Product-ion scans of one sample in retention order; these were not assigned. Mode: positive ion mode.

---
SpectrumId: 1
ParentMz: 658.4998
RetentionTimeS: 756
masses: [221.1275, 223.2230, 271.2665, 293.2550, 437.1053, 488.0244, 492.3475, 497.3984, 554.7394, 569.9435, 596.1706, 596.2775, 596.9056, 599.4731, 658.4944, 658.5017]
heights: [5, 5, 5, 5, 5, 5, 5, 5, 5, 5, 5, 5, 5, 5, 100, 40]

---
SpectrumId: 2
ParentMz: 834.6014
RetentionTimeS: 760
masses: [337.2937, 601.5226, 713.9374, 728.9349, 730.7213, 751.3593, 834.6003]
heights: [6, 13, 6, 6, 6, 6, 100]

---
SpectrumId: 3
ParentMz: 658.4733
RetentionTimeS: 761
masses: [133.0862, 349.0557, 497.3729, 497.4390, 506.5941, 531.2202, 575.3020, 614.2090, 614.7589, 614.8499, 658.4686, 658.4758]
heights: [4, 4, 4, 4, 4, 4, 4, 4, 4, 4, 32, 100]

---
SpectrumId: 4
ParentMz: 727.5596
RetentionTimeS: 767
masses: [344.2408, 727.5565, 727.5641]
heights: [3, 100, 52]

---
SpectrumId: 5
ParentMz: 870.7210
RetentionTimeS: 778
masses: [812.6099, 812.6421, 812.6501, 812.6622, 812.6703, 812.6783, 812.6864, 870.7124, 870.7291]
heights: [20, 41, 78, 90, 100, 70, 66, 100, 65]

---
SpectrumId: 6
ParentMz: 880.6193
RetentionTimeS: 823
masses: [795.6389, 822.6093, 822.6295, 880.6092, 880.6218]
heights: [12, 12, 16, 100, 67]

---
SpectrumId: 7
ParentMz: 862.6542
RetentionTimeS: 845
masses: [816.6758, 816.7242, 862.6608]
heights: [14, 11, 100]

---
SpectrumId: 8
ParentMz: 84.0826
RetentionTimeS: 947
masses: [84.0446, 84.0511, 84.0822, 84.0847, 84.1081]
heights: [3, 3, 100, 49, 3]

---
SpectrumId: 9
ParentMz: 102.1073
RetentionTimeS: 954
masses: [58.0674, 60.0467, 60.0850, 74.0991]
heights: [23, 100, 85, 49]

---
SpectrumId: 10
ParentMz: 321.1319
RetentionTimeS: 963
masses: [59.0653, 262.9762, 321.1310]
heights: [4, 9, 100]

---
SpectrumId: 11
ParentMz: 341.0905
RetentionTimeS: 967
masses: [59.0620, 179.0272, 239.0820, 341.0873, 341.0926]
heights: [12, 6, 6, 100, 86]

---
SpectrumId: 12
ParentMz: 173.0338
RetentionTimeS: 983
masses: [89.0373, 114.9787, 131.0772, 131.0804, 131.0853, 132.0073, 156.0119, 173.0324]
heights: [48, 48, 84, 84, 64, 48, 32, 100]

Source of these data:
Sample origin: Homo sapiens
Preparation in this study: Plasma lipid extraction; UPLC (ACQUITY H-Class) coupled to TripleTOF 5600 mass spectrometer.
Material: plasma
Clinical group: cervical intraepithelial neoplasia grade 1
Project: Comparable plasma lipid changes in patients with high-grade cervical intraepithelial neoplasia and patients with cervical cancer
Accession: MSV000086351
